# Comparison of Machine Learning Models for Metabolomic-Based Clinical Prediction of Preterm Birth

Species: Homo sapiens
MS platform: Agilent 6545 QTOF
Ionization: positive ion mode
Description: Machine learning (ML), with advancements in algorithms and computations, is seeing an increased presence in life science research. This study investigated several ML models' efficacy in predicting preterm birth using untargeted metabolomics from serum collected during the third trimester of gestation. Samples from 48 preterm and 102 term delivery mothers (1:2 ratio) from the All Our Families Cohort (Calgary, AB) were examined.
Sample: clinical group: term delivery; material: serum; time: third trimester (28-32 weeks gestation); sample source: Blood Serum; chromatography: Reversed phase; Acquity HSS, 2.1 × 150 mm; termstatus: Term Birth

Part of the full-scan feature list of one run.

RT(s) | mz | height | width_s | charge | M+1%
395 | 194.118 | 9.2e4 | 3 | 1 | 9
395 | 148.112 | 8.5e3 | 3 | 1 | 10
395 | 227.104 | 2.9e4 | 3 | 1 | 11
397 | 224.127 | 1.0e4 | 4 | 1 | 11
397 | 255.156 | 4.9e4 | 5 | 1 | 8
397 | 193.120 | 1.3e4 | 4 | - | -
398 | 283.151 | 3.1e4 | 3 | 1 | 9
398 | 565.354 | 6.5e3 | 9 | 1 | 22
402 | 170.154 | 8.0e3 | 3 | 1 | 11
403 | 119.085 | 1.0e4 | 4 | 1 | 8
408 | 144.138 | 3.9e4 | 3 | 1 | 6
409 | 193.120 | 1.3e4 | 3 | 1 | 10
411 | 269.135 | 1.1e4 | 3 | 1 | 9
411 | 311.183 | 1.6e5 | 3 | 1 | 11
415 | 237.145 | 1.6e4 | 4 | - | -
416 | 235.130 | 5.7e4 | 5 | 1 | 9
416 | 225.110 | 3.7e4 | 4 | 1 | 7
416 | 247.091 | 1.5e4 | 4 | 1 | 8
416 | 141.554 | 8.0e3 | 4 | - | -
416 | 185.117 | 6.7e3 | 4 | 1 | 11
416 | 226.180 | 7.0e3 | 3 | 1 | 12
417 | 266.172 | 4.1e4 | 3 | 1 | 9
417 | 244.190 | 6.1e3 | 3 | 1 | 13
417 | 213.146 | 1.6e4 | 3 | 1 | 7
419 | 299.110 | 7.7e4 | 3 | 1 | 9
424 | 261.109 | 1.8e4 | 3 | 1 | 8
426 | 213.146 | 2.2e5 | 4 | 1 | 7
427 | 315.177 | 6.4e3 | 4 | 1 | 16
429 | 263.124 | 8.7e3 | 3 | 1 | 13
431 | 319.148 | 1.2e4 | 4 | 1 | 13
431 | 157.070 | 6.2e3 | 4 | 2 | 14
432 | 297.167 | 9.5e5 | 4 | 1 | 14
432 | 257.174 | 5.7e4 | 4 | 1 | 10
432 | 275.185 | 4.5e4 | 3 | 1 | 10
432 | 177.583 | 1.1e4 | 4 | 2 | 19
434 | 466.315 | 7.0e3 | 3 | 1 | 22
434 | 488.297 | 6.7e3 | 4 | 1 | 26
435 | 235.130 | 8.8e3 | 6 | 1 | 13
436 | 238.132 | 3.4e4 | 3 | 2 | 20
436 | 131.001 | 6.7e3 | 5 | - | -
436 | 127.112 | 6.4e3 | 5 | 1 | 9
436 | 201.148 | 3.3e4 | 3 | 1 | 9
436 | 347.208 | 1.4e4 | 3 | 2 | 32
436 | 149.570 | 1.3e4 | 5 | 1 | 3
436 | 303.110 | 1.3e4 | 4 | 1 | 10
436 | 219.159 | 8.5e3 | 3 | 1 | 12
436 | 241.140 | 7.1e3 | 4 | 1 | 11
441 | 207.136 | 2.5e4 | 4 | 1 | 10
441 | 351.177 | 2.0e4 | 4 | 1 | 13
441 | 213.146 | 8.1e3 | 4 | 1 | 8
442 | 261.110 | 6.3e5 | 4 | 1 | 11
442 | 274.273 | 1.6e4 | 4 | 1 | 13
442 | 395.204 | 1.5e5 | 4 | 1 | 15
444 | 227.126 | 1.7e5 | 3 | 1 | 7
446 | 241.141 | 8.7e4 | 5 | - | -
446 | 201.149 | 4.5e4 | 4 | 1 | 9
446 | 347.209 | 4.1e5 | 4 | 2 | 35
446 | 238.133 | 2.8e5 | 5 | 2 | 21
446 | 521.263 | 8.1e4 | 4 | 1 | 17
446 | 490.221 | 4.0e4 | 4 | 1 | 20
446 | 538.252 | 2.4e4 | 4 | 1 | 16
446 | 320.101 | 1.6e4 | 5 | 1 | 12
446 | 275.116 | 8.9e3 | 4 | 1 | 9
446 | 339.219 | 6.4e3 | 4 | 2 | 44
446 | 349.204 | 6.1e3 | 4 | 2 | 32
447 | 303.111 | 4.5e4 | 6 | 1 | 9
447 | 219.159 | 1.5e4 | 5 | 1 | 9
447 | 246.118 | 8.5e3 | 4 | 2 | 21
447 | 127.112 | 8.4e3 | 9 | 1 | 9
447 | 242.144 | 7.2e3 | 5 | 1 | 9
449 | 207.135 | 1.0e4 | 4 | 1 | 11
449 | 149.570 | 3.0e4 | 9 | - | -
450 | 131.001 | 8.6e3 | 9 | - | -
451 | 237.145 | 7.1e3 | 4 | - | -
451 | 283.151 | 3.4e4 | 3 | 1 | 10
453 | 337.161 | 9.6e3 | 4 | 1 | 14
454 | 184.169 | 6.6e3 | 3 | 1 | 12
456 | 158.153 | 7.1e3 | 4 | 1 | 8
457 | 192.139 | 1.4e5 | 4 | 1 | 9
457 | 214.120 | 1.4e5 | 4 | 1 | 9
458 | 207.135 | 9.5e3 | 4 | 1 | 11
462 | 355.208 | 4.1e4 | 6 | 1 | 12
463 | 229.263 | 8.9e3 | 5 | 1 | 13
463 | 250.177 | 4.4e4 | 8 | 1 | 9
463 | 285.257 | 6.2e3 | 4 | 1 | 21
465 | 259.094 | 9.3e3 | 3 | 1 | 12
465 | 311.182 | 2.2e4 | 3 | 1 | 12
466 | 451.229 | 7.8e3 | 3 | 1 | 19
466 | 351.177 | 1.3e4 | 3 | 1 | 14
467 | 483.255 | 1.3e4 | 4 | 1 | 19
470 | 230.248 | 4.5e5 | 4 | 1 | 12
471 | 228.269 | 8.0e4 | 5 | 1 | 11
471 | 158.154 | 4.6e4 | 4 | 1 | 7
474 | 403.264 | 6.4e3 | 12 | 1 | 19
474 | 447.289 | 6.2e3 | 10 | - | -
475 | 207.136 | 1.9e4 | 3 | 1 | 9
478 | 149.514 | 3.4e4 | 4 | - | -
478 | 258.534 | 7.5e3 | 3 | 2 | 28
478 | 238.020 | 7.3e3 | 3 | 2 | 27
478 | 170.027 | 2.0e4 | 4 | 2 | 16
